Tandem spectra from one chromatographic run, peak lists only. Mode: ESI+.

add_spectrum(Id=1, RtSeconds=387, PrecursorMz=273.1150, MZ=[266.8999,258.0758,241.1023,239.1905,233.0225,231.0792,230.1449,217.1055,162.1011,97.0382], intensity=[655,413,999,413,457,446,550,809,482,396])

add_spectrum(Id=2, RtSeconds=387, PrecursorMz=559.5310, MZ=[522.5888,498.3307,348.1536,329.1964,323.9944,310.8065,309.9717,281.0449,278.2792,147.0746], intensity=[999,500,558,676,676,455,749,867,500,441])

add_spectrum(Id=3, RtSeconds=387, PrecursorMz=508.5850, MZ=[508.5797,489.4218,444.1498,428.1324,427.1490,427.1349,426.1385,425.1510,385.1187,327.0515], intensity=[999,43,37,68,35,31,175,35,56,42])

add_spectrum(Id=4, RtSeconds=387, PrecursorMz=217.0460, MZ=[201.0487,177.0713,172.1058,161.9687,141.0101,137.9222,136.9285,135.9872,135.9295,134.9787], intensity=[171,194,297,166,154,999,234,274,422,200])

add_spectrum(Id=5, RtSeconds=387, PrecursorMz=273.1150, MZ=[258.1895,256.9353,243.1228,233.1810,232.1659,232.0320,225.8640,203.9355,196.1098,175.1469], intensity=[899,440,709,380,999,329,380,809,360,380])

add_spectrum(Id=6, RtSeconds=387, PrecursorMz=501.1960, MZ=[501.1890,459.9414,459.3170,401.4198,378.7067,373.1481,366.7519,272.0702,269.8134,192.9877], intensity=[999,52,52,18,36,19,17,29,30,17])

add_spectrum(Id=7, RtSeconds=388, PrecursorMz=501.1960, MZ=[501.1928,489.0602,448.3577,421.1682,381.2093,378.7080,377.7170,376.7117,265.0744,161.0782], intensity=[999,19,31,26,19,34,31,55,19,19])

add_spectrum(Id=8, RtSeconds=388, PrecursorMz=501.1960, MZ=[501.1936,485.4335,461.1154,459.3514,444.8230,421.1491,378.7078,319.1033,222.0904,207.0638], intensity=[999,15,30,15,28,27,25,15,20,15])

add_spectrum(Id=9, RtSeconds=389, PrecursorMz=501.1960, MZ=[501.1935,485.3955,460.3395,457.1194,445.1981,378.7122,378.1067,377.7194,238.0410,170.9957], intensity=[999,26,21,26,21,21,22,33,59,23])

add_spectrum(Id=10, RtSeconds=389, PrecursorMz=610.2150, MZ=[415.0350,400.9835,357.0663,356.0702,355.0700,281.0514,266.9992,222.0849,221.0831,73.0476], intensity=[71,145,207,336,999,265,331,66,339,67])

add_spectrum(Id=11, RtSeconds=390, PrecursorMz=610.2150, MZ=[415.0379,400.9842,357.0682,356.0702,355.0702,282.0513,281.0507,266.9982,221.0855,73.0480], intensity=[66,103,178,303,999,76,299,258,258,89])

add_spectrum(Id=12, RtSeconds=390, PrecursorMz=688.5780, MZ=[643.2822,523.1606,503.3042,459.3032,459.2814,415.2466,327.2050,133.0848,89.0613,87.0418], intensity=[171,398,999,229,273,182,206,890,898,367])

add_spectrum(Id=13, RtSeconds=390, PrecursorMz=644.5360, MZ=[524.0427,510.3389,460.2841,459.2709,417.0086,177.1092,133.0837,115.0550,90.0695,89.0586], intensity=[270,135,273,492,138,287,999,135,195,571])

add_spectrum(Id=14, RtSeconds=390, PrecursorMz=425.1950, MZ=[385.1756,383.3347,383.2085,382.4155,366.1922,365.1857,343.9806,281.1328,199.0970,91.0555], intensity=[269,256,539,256,670,999,368,500,256,237])

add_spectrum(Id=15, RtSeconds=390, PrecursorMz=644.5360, MZ=[496.4284,464.1645,461.2814,459.2809,327.1961,177.1109,134.0986,133.0905,89.0674,89.0584], intensity=[125,133,147,835,118,223,181,999,292,198])

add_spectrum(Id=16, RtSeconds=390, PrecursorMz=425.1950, MZ=[384.9514,383.4038,368.0725,343.8088,315.8255,308.9427,274.7927,161.9668,115.9622,101.9645], intensity=[250,171,241,208,208,250,167,190,999,218])

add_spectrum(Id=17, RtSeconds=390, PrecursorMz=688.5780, MZ=[546.2874,503.3168,503.2985,355.2404,353.2087,177.1098,134.0869,133.0861,133.0744,89.0572], intensity=[145,999,626,162,145,255,170,876,141,620])

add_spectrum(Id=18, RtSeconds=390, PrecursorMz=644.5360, MZ=[460.3047,460.2823,459.2796,416.2821,415.2590,402.9968,221.1317,133.0927,133.0843,89.0591], intensity=[183,237,999,168,301,174,244,480,723,732])

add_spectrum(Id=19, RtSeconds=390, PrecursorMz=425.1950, MZ=[407.3434,397.1680,385.0951,365.1971,345.9384,343.8064,309.2662,303.7854,274.7856,99.9688], intensity=[422,523,445,579,734,777,500,999,434,756])

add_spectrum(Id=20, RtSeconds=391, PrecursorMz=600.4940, MZ=[416.2592,415.2606,263.1615,207.1033,177.1275,177.1106,133.0858,121.0641,89.0608,87.0433], intensity=[447,300,531,261,999,443,663,633,660,265])

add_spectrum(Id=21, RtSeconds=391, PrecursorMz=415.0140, MZ=[400.9839,400.9669,399.0007,328.9618,327.9670,326.9719,326.9549,306.8398,305.0118,277.2010], intensity=[362,457,216,236,241,999,579,162,210,210])

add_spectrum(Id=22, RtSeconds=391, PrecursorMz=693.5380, MZ=[693.5403,593.9040,522.3727,482.2748,431.7270,425.3239,423.3023,405.1211,341.2946,311.2920], intensity=[775,617,999,853,962,799,654,781,672,672])

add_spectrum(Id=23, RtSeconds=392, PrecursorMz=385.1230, MZ=[343.0207,340.1009,326.9696,326.0390,283.0396,267.0042,257.1021,249.0464,227.8728,151.9827], intensity=[570,438,403,395,403,999,660,430,693,412])

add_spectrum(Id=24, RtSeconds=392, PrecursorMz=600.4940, MZ=[559.5165,416.2565,415.2587,415.2464,263.1639,177.1288,133.0859,121.0667,89.0620,87.0448], intensity=[205,104,405,159,201,999,619,236,725,199])

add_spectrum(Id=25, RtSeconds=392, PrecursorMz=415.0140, MZ=[400.9879,400.0155,390.7278,328.9613,327.9589,326.9667,239.0273,205.8580,126.0537,89.0595], intensity=[992,294,588,316,242,735,397,367,999,676])

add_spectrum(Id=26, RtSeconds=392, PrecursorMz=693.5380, MZ=[447.2797,411.3387,366.2530,352.2842,308.9023,263.2362,199.1321,129.1087,115.0723,89.0611], intensity=[280,298,456,552,307,307,999,368,342,377])

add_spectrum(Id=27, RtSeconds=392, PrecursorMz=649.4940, MZ=[632.4234,473.1443,464.9810,420.0285,374.7206,365.3102,341.0126,247.0896,219.0897,147.0665], intensity=[285,537,546,294,529,327,579,260,999,327])

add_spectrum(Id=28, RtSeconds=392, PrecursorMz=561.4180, MZ=[523.6001,522.6170,522.5959,473.2319,441.7972,440.3009,419.2016,296.9820,240.8291,185.8892], intensity=[443,265,999,202,161,75,84,116,73,65])

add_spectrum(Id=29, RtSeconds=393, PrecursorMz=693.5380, MZ=[677.6667,670.3616,521.1743,521.0546,395.3282,380.3137,311.2914,296.8541,209.1333,89.0605], intensity=[293,458,348,367,632,449,999,550,312,339])

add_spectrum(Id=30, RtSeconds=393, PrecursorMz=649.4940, MZ=[631.4167,515.3477,511.7361,473.1371,449.1435,429.2760,429.1064,400.9747,265.1884,149.0615], intensity=[945,304,348,619,782,999,860,630,413,320])

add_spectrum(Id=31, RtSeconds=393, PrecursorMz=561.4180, MZ=[547.3396,523.6039,522.8632,522.6031,521.3781,515.3433,486.0680,441.8062,440.1747,305.1991], intensity=[162,891,233,999,143,133,175,139,191,172])

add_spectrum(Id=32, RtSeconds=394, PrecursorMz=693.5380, MZ=[679.4045,676.6462,655.2351,446.1031,376.3462,339.1816,311.2927,255.2336,252.0332,169.0908], intensity=[281,312,289,297,281,336,492,656,257,999])

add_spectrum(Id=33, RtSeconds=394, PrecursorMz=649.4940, MZ=[610.9911,603.1991,526.0778,509.8855,418.0661,366.3145,355.0699,341.0200,341.0047,309.1009], intensity=[401,424,489,359,391,402,348,999,390,652])

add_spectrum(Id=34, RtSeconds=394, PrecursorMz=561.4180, MZ=[559.5110,523.5969,522.6266,522.5950,443.4612,441.7906,440.8096,439.8070,250.2394,89.0635], intensity=[285,726,371,999,223,725,169,367,153,343])

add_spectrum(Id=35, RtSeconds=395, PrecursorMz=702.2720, MZ=[429.0901,357.0698,356.0686,355.0704,343.0112,341.0164,281.0527,267.0007,223.0641,207.0330], intensity=[324,129,330,999,124,512,324,325,129,185])

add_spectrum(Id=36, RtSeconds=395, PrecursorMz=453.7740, MZ=[438.2613,435.4328,413.2635,410.1704,397.3885,371.1624,285.0941,248.8072,193.0460,155.0703], intensity=[112,96,277,125,187,999,216,136,83,203])

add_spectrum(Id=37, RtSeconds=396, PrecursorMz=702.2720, MZ=[429.0884,371.1040,357.0656,356.0691,355.0729,341.0185,281.0529,267.0011,223.0630,207.0318], intensity=[178,123,124,297,999,524,423,245,129,106])

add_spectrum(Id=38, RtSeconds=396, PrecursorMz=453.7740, MZ=[436.4875,411.1635,390.2357,371.1659,371.1486,325.2347,285.0958,268.0245,138.1310,133.0876], intensity=[345,710,345,999,565,304,608,345,973,405])

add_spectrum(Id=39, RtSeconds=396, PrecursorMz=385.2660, MZ=[343.1057,325.8103,221.0019,207.0074,89.0606], intensity=[414,423,441,999,441])

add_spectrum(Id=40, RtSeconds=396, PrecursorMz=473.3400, MZ=[473.3424,433.3888,406.9969,395.0313,322.8200,305.0713,297.0439,294.7974,192.9431,133.0822], intensity=[999,19,14,11,12,16,32,17,21,11])

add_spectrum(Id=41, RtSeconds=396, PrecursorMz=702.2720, MZ=[429.0866,356.0679,355.0685,343.0139,342.0229,341.0188,281.0490,267.0019,223.0661,207.0332], intensity=[271,287,999,149,199,619,344,393,173,243])

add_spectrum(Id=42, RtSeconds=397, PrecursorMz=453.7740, MZ=[435.3399,423.2717,413.2608,411.1714,372.1731,371.1642,285.1024,283.0448,207.0570,156.0765], intensity=[170,154,197,146,584,999,403,170,178,288])

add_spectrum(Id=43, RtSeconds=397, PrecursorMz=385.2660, MZ=[343.2193,343.1105,305.9115,292.1259,287.1571,256.9104,231.0398,189.0166,180.0783,133.0904], intensity=[574,774,650,700,700,999,600,949,650,600])

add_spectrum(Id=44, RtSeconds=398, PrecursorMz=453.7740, MZ=[415.2634,413.2735,411.1675,392.0546,372.1624,371.1638,311.1061,285.0775,219.0773,155.0708], intensity=[247,471,157,126,441,999,275,292,135,171])

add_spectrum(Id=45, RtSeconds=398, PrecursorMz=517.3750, MZ=[517.3706,478.5610,438.1543,411.0923,397.1292,282.2949,265.0677,247.1121,178.1082,87.0442], intensity=[999,40,107,47,33,34,29,30,27,37])

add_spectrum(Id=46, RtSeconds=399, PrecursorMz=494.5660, MZ=[494.5640,436.2228,413.1010,392.7657,369.0924,315.0341,285.0874,270.3154,263.0835,133.0850], intensity=[999,19,15,21,17,21,20,82,28,68])

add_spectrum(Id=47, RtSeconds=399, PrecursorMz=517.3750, MZ=[517.3672,473.1806,435.3054,397.1255,353.0659,340.0033,291.0428,281.1157,157.0551,133.0853], intensity=[999,25,24,31,25,24,40,26,27,29])

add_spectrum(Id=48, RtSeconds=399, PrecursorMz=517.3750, MZ=[517.3760,503.2968,471.1923,438.1618,384.2022,309.1027,275.1677,199.1200,149.0956,89.0619], intensity=[999,94,278,320,62,98,60,80,90,112])

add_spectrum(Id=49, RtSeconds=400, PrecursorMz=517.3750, MZ=[517.3723,503.2904,502.3881,438.1588,358.9216,309.0952,283.1822,265.0862,142.9345,133.0845], intensity=[999,56,46,250,68,43,43,43,56,77])

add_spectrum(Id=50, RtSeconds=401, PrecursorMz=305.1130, MZ=[268.0114,267.0014,266.8687,265.0738,265.0332,265.0188,251.9748,250.9668,149.0223,144.0940], intensity=[158,999,105,118,106,95,186,84,108,118])

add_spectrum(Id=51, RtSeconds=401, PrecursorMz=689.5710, MZ=[657.9042,629.5531,503.3867,450.3281,355.0710,343.0183,134.0894,133.0883,89.0584,75.0977], intensity=[469,326,500,673,388,999,255,714,622,344])

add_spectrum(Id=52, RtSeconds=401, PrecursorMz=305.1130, MZ=[299.9310,268.9751,267.9989,266.9983,265.0186,263.9590,250.9681,239.2763,217.1621,193.0432], intensity=[129,174,147,999,254,161,416,129,205,223])

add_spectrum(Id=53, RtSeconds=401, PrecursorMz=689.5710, MZ=[670.6003,647.2269,518.4072,512.2623,481.1723,385.2490,222.1564,196.1153,167.0672,86.0561], intensity=[437,437,479,999,458,729,791,437,770,493])

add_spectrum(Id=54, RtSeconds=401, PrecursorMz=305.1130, MZ=[268.0645,267.9966,267.0888,266.9992,265.0723,258.0942,236.0827,224.9752,149.0193,146.0061], intensity=[93,310,128,999,328,98,98,95,200,92])

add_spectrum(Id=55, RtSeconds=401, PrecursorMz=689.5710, MZ=[652.2954,477.0152,463.2689,437.8427,409.1481,403.3504,387.2385,297.2275,194.9442,177.1242], intensity=[621,376,376,392,491,441,654,376,376,999])

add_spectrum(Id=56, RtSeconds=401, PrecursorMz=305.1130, MZ=[287.1667,285.0159,269.9875,268.9720,267.1190,266.9993,263.1605,242.9782,211.0322,179.9862], intensity=[109,100,45,43,71,999,45,63,50,40])

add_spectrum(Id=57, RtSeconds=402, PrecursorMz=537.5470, MZ=[416.0008,368.1275,363.7914,318.7855,299.3036,283.2811,282.2775,281.2889,89.0654,89.0587], intensity=[105,90,101,109,342,181,999,550,60,73])

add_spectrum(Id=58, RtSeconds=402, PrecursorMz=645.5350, MZ=[645.5425,628.5737,572.4305,560.3278,447.0307,365.1353,329.1300,236.0995,155.0718,89.0620], intensity=[999,325,275,424,412,300,286,262,537,549])

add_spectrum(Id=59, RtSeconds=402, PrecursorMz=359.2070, MZ=[319.0482,318.2255,317.1360,304.2017,290.1021,275.7869,268.3076,217.8674,172.1195,157.0818], intensity=[207,253,264,241,207,459,253,299,999,425])

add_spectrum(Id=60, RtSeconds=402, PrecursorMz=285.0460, MZ=[264.2068,247.0922,243.8829,227.1793,217.8860,216.8898,215.8842,206.1936,203.1767,121.1015], intensity=[999,339,321,396,377,471,396,377,317,396])

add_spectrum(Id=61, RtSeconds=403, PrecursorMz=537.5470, MZ=[522.0007,454.7891,363.7895,299.3029,284.2717,283.2830,282.2794,281.2959,253.2699,133.0860], intensity=[54,55,205,314,66,95,999,234,50,80])

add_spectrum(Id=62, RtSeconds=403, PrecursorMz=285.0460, MZ=[269.9732,245.0923,244.8802,229.1185,216.8782,177.0979,155.0727], intensity=[341,183,195,317,487,999,183])

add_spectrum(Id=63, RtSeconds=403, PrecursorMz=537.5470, MZ=[537.5434,409.7947,363.7810,343.0226,300.3049,299.3091,283.2766,282.3050,282.2791,281.2980], intensity=[80,74,80,83,112,247,120,73,999,225])

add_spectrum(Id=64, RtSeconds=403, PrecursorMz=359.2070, MZ=[344.2933,319.2155,291.0976,291.0302,272.9534,272.2478,257.2205,219.1704,172.1129,74.0546], intensity=[704,296,281,338,281,464,296,999,619,267])

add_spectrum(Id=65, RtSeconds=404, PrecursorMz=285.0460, MZ=[243.1764,242.1495,233.9082,223.2050,201.9778,192.1006,183.8758,176.1150,151.1228,106.0879], intensity=[999,939,160,210,190,250,170,290,170,140])

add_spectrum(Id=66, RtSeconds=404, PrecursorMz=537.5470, MZ=[363.8000,318.8001,300.3029,299.3042,283.2869,283.2752,282.2789,281.2981,281.2883,177.1179], intensity=[46,43,38,204,59,69,999,215,115,50])

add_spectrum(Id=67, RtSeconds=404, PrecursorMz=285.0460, MZ=[271.2149,269.2764,267.1385,253.1317,243.1894,218.8842,185.8853,135.1174,92.9681,91.0545], intensity=[999,815,473,631,631,552,631,472,840,891])

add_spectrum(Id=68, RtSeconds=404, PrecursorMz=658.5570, MZ=[619.5508,460.2843,459.2781,441.1214,221.1370,177.1084,134.0876,133.0992,133.0860,89.0612], intensity=[146,275,999,124,277,406,155,187,972,968])

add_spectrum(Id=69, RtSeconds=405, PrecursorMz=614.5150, MZ=[415.2548,359.0701,358.0676,357.0681,356.0699,268.9963,223.0835,177.1113,133.0864,89.0611], intensity=[999,644,778,771,283,364,251,453,738,478])

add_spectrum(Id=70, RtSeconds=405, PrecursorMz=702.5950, MZ=[689.2219,644.6014,504.3197,504.2992,503.3163,265.1614,177.1111,133.0859,89.0601,87.0424], intensity=[106,174,147,191,388,165,325,999,955,146])

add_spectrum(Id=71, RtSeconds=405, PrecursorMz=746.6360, MZ=[548.3352,547.3647,547.3292,503.3130,386.2011,177.1110,134.0847,133.0860,89.0588,87.0475], intensity=[418,135,803,90,109,237,116,749,999,144])

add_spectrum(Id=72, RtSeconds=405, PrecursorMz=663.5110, MZ=[650.6743,608.4152,608.3770,607.3763,551.3011,495.2731,431.8107,283.2657,269.1924,257.0821], intensity=[381,476,816,599,999,815,381,612,884,408])

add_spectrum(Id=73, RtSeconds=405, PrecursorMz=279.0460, MZ=[239.0566,237.0130,236.1969,235.0149,223.1344,222.0136,205.1194,201.0594,201.0471,121.0989], intensity=[85,94,48,48,48,89,50,162,999,73])

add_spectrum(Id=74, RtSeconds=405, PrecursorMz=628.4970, MZ=[516.2491,444.2456,416.2729,415.2457,265.0589,221.1379,177.1131,134.0942,133.0799,89.0612], intensity=[146,119,127,103,100,269,261,100,999,323])

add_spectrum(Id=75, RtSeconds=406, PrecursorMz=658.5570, MZ=[461.2869,460.2825,459.2799,415.2466,177.1105,136.0612,133.0854,89.0606,87.0470,87.0379], intensity=[167,179,878,217,722,68,930,999,185,97])

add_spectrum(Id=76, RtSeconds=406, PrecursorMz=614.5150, MZ=[415.2541,359.0547,358.0709,357.0681,355.0714,283.0443,268.9976,223.0805,133.0871,89.0607], intensity=[627,278,485,999,359,408,456,319,871,698])

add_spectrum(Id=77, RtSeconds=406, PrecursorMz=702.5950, MZ=[504.3092,503.3014,459.2783,397.2357,283.2377,283.0475,177.1084,133.0863,89.0590,87.0430], intensity=[274,959,467,174,140,164,355,999,781,156])

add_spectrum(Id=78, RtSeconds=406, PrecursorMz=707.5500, MZ=[644.5862,614.0474,609.4050,545.1494,518.2690,450.3370,439.3445,164.1162,71.0845], intensity=[384,630,999,722,522,430,384,584,784])

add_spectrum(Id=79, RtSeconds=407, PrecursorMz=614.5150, MZ=[415.2541,405.9742,359.0630,358.0671,357.0758,357.0564,268.9934,221.0843,133.0866,89.0608], intensity=[515,394,477,976,340,433,448,334,999,786])

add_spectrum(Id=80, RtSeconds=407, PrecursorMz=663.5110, MZ=[623.3492,551.3422,283.2645], intensity=[999,440,606])

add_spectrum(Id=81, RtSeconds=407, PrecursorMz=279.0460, MZ=[262.2221,242.0709,241.0954,239.9133,219.0589,201.0423,200.1557,193.0513], intensity=[99,151,90,297,86,999,181,81])

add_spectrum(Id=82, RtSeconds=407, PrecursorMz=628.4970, MZ=[549.3466,416.2445,393.1184,289.1272,265.2397,221.1390,136.1194,133.0871,121.1015,89.0590], intensity=[187,350,162,137,150,194,137,999,150,512])

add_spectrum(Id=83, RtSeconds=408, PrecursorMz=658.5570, MZ=[640.4685,460.2850,459.5350,459.2793,371.2179,266.1622,177.1135,134.0917,133.0857,89.0609], intensity=[80,111,68,999,96,65,144,84,723,747])

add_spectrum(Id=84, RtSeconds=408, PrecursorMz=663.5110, MZ=[661.4019,552.3312,549.9253,504.8861,495.2833,433.2146,380.3394,333.1754,322.0692,274.2690], intensity=[266,999,303,519,431,291,329,266,253,291])

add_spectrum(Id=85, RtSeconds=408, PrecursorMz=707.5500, MZ=[707.5440,690.6810,664.4541,601.2379,476.0110,473.1351,460.9391,429.1185,328.9589,268.9756], intensity=[999,459,492,721,606,426,328,541,622,311])

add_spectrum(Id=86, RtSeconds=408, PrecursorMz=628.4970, MZ=[612.4362,611.4863,457.1705,283.1689,265.0861,221.1324,177.1136,161.0821,151.0738,89.0583], intensity=[430,430,461,415,999,492,768,630,430,661])

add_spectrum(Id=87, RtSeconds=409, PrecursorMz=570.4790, MZ=[372.2290,371.2255,327.1981,327.0399,227.1933,221.1383,177.1104,134.0913,133.0855,89.0614], intensity=[183,999,141,123,68,147,690,87,959,751])

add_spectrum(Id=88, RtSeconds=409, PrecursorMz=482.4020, MZ=[284.1809,283.1735,239.1445,195.1204,178.1138,177.1129,151.1004,134.0932,133.0861,89.0612], intensity=[55,996,35,116,79,384,37,65,999,943])

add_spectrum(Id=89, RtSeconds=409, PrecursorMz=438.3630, MZ=[429.1155,401.0001,400.9836,400.2043,357.1516,241.1618,239.1505,133.0891,133.0793,89.0611], intensity=[111,165,479,116,288,172,999,543,535,665])

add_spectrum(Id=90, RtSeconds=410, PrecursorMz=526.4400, MZ=[524.6002,328.1979,327.2010,239.1521,221.1410,195.1247,177.1146,135.0901,133.0844,89.0608], intensity=[35,97,797,114,78,79,360,34,999,470])

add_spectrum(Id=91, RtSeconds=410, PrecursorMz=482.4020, MZ=[284.1765,283.1745,239.1442,196.1280,195.1205,177.1123,134.0983,133.0857,90.0636,89.0600], intensity=[33,999,143,35,180,312,44,794,45,673])

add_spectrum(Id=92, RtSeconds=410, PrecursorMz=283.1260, MZ=[243.1413,242.2424,225.0871,215.8864,193.8707,172.8596,133.0857,124.9923,89.0644,89.0570], intensity=[209,161,351,266,361,247,199,217,999,347])

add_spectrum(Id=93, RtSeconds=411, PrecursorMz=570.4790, MZ=[479.2994,371.7092,371.3369,371.2297,327.1982,285.0910,177.1128,135.0860,133.0884,89.0600], intensity=[96,100,110,583,132,220,199,103,999,720])

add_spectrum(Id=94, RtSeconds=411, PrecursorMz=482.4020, MZ=[284.1763,283.1758,239.1459,195.1228,178.1179,177.1117,151.0977,134.0867,133.0863,89.0614], intensity=[440,798,190,239,90,350,109,287,999,937])

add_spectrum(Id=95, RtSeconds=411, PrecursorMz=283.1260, MZ=[243.2538,228.1785,216.9919,193.0477,192.0655,187.0660,172.1672,155.0510,133.0858,89.0565], intensity=[257,214,257,386,514,186,928,999,186,414])

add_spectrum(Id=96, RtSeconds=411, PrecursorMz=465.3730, MZ=[427.2080,425.2464,424.4462,387.1804,385.1861,385.1641,331.3383,239.1578,133.0920,89.0627], intensity=[293,349,451,282,999,352,405,394,439,495])

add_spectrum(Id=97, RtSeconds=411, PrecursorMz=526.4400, MZ=[471.0972,419.2259,328.2069,327.1969,283.1790,177.1145,134.0841,133.0856,90.0674,89.0606], intensity=[71,83,131,526,145,553,71,999,85,594])

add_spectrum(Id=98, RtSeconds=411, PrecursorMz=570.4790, MZ=[555.4438,372.2264,371.2235,327.1945,285.0995,283.1743,221.1433,133.0853,89.0608,80.0592], intensity=[146,217,581,163,284,167,155,999,225,217])

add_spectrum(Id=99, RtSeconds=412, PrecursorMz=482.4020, MZ=[284.1832,283.1748,195.1269,177.1701,177.1095,151.0941,134.0969,133.0941,133.0845,89.0600], intensity=[538,960,142,174,285,189,135,293,493,999])

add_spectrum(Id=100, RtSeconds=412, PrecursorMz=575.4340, MZ=[474.9863,455.8177,415.0377,356.0721,326.9528,221.0882,221.0787,207.0307,205.1065,73.0437], intensity=[795,965,951,880,516,519,999,753,909,852])

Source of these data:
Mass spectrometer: Xevo TQ MS
Run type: blank
Study: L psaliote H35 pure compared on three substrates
